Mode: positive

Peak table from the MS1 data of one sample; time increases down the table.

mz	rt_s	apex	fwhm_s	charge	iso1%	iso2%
339.069	298	1.1e2	4	-	-	-
393.995	298	8.1e1	3	-	-	-
102.015	303	5.4e1	41	-	-	-
182.192	304	1.2e2	4	1	11	-
154.992	305	5.2e1	27	-	-	-
613.103	306	3.8e1	3	-	-	-
559.197	307	7.1e1	5	-	-	-
335.058	307	6.7e1	4	-	-	-
612.101	307	5.0e1	3	-	-	-
237.110	310	5.3e1	3	-	-	-
400.141	311	1.0e2	5	-	-	-
517.024	311	4.9e1	3	-	-	-
522.016	311	4.7e1	4	-	-	-
440.071	311	3.5e1	4	-	-	-
408.103	312	1.4e2	4	-	-	-
204.089	312	1.2e2	3	-	-	-
847.226	312	1.2e2	3	1	39	-
238.095	312	8.6e1	5	-	-	-
420.054	312	7.1e1	3	-	-	-
488.058	312	4.8e1	2	-	-	-
502.042	312	4.7e1	4	-	-	-
188.112	313	1.3e2	4	-	-	-
807.232	314	3.9e1	3	-	-	-
149.046	315	3.7e1	4	-	-	-
159.969	316	3.5e1	7	-	-	-
747.302	319	5.1e1	4	-	-	-
799.276	319	3.9e1	4	1	33	-
237.111	319	5.4e1	5	-	-	-
799.293	319	3.7e1	4	-	-	-
823.310	320	4.3e1	3	-	-	-
839.317	321	6.7e1	3	-	-	-
141.962	323	8.1e1	10	-	-	-
502.166	324	7.9e1	4	1	22	-
1203.356	325	7.1e1	3	-	-	-
610.194	325	5.1e1	4	-	-	-
631.118	325	3.8e1	4	-	-	-
207.066	325	9.5e1	4	-	-	-
692.088	325	4.5e1	3	-	-	-
441.051	325	3.4e1	4	-	-	-
1202.368	326	1.2e2	3	-	-	-
624.213	326	7.2e1	4	-	-	-
141.961	328	9.2e1	189	-	-	-
186.958	329	9.0e1	65	-	-	-
111.985	330	3.5e1	5	-	-	-
154.991	335	5.0e1	4	-	-	-
111.983	340	3.6e1	7	-	-	-
154.989	342	5.5e1	23	-	-	-
575.162	342	6.2e1	13	-	-	-
112.017	342	4.3e1	35	-	-	-
207.160	343	4.0e1	5	-	-	-
207.069	344	5.5e1	6	-	-	-
665.265	344	4.8e1	5	-	-	-
592.168	344	6.7e1	5	-	-	-
207.065	344	6.4e1	4	-	-	-
309.225	346	6.0e1	9	-	-	-
747.304	346	5.0e1	7	1	39	-
182.976	347	4.2e1	6	-	-	-
420.137	353	5.1e1	5	-	-	-
575.172	353	5.0e1	4	1	35	-
218.103	353	1.5e2	6	1	17	-
422.117	353	1.5e2	5	-	-	-
434.069	353	1.0e2	5	-	-	-
536.030	353	5.9e1	6	1	31	-
454.081	353	4.8e1	6	-	-	-
449.075	353	3.7e1	3	-	-	-
423.127	353	3.7e1	2	-	-	-
170.100	354	3.9e1	4	-	-	-
414.156	354	1.3e2	6	1	26	16
502.075	354	6.5e1	6	-	-	-
891.248	354	3.6e1	5	-	-	-
531.034	355	7.2e1	6	-	-	-
516.065	355	5.8e1	4	-	-	-
252.109	355	1.3e2	7	-	-	-
474.157	356	4.5e1	4	-	-	-
619.259	357	5.4e1	3	-	-	-
635.254	359	1.3e2	6	1	39	-
325.105	360	5.3e1	5	-	-	-
355.114	361	3.4e1	6	-	-	-
158.004	367	1.2e2	142	-	-	-
543.192	367	4.7e1	3	-	-	-
169.979	368	3.5e1	8	-	-	-
575.164	370	9.5e1	13	1	36	-
111.985	370	3.9e1	14	-	-	-
576.158	371	3.5e1	4	-	-	-
186.958	379	9.7e1	49	-	-	-
596.110	380	5.3e1	5	-	-	-
543.197	381	1.6e2	7	1	22	-
191.144	381	4.4e1	4	-	-	-
525.184	381	9.6e1	6	-	-	-
111.985	382	4.0e1	4	-	-	-
526.191	383	3.3e1	7	-	-	-
154.993	384	4.9e1	11	-	-	-
102.017	384	5.1e1	5	-	-	-
559.182	387	3.6e1	6	-	-	-
186.960	388	1.1e2	4	-	-	-
154.990	392	5.3e1	6	-	-	-
111.984	394	4.4e1	9	-	-	-
182.974	396	4.1e1	4	-	-	-
102.015	397	5.8e1	27	-	-	-
111.982	398	4.3e1	4	-	-	-
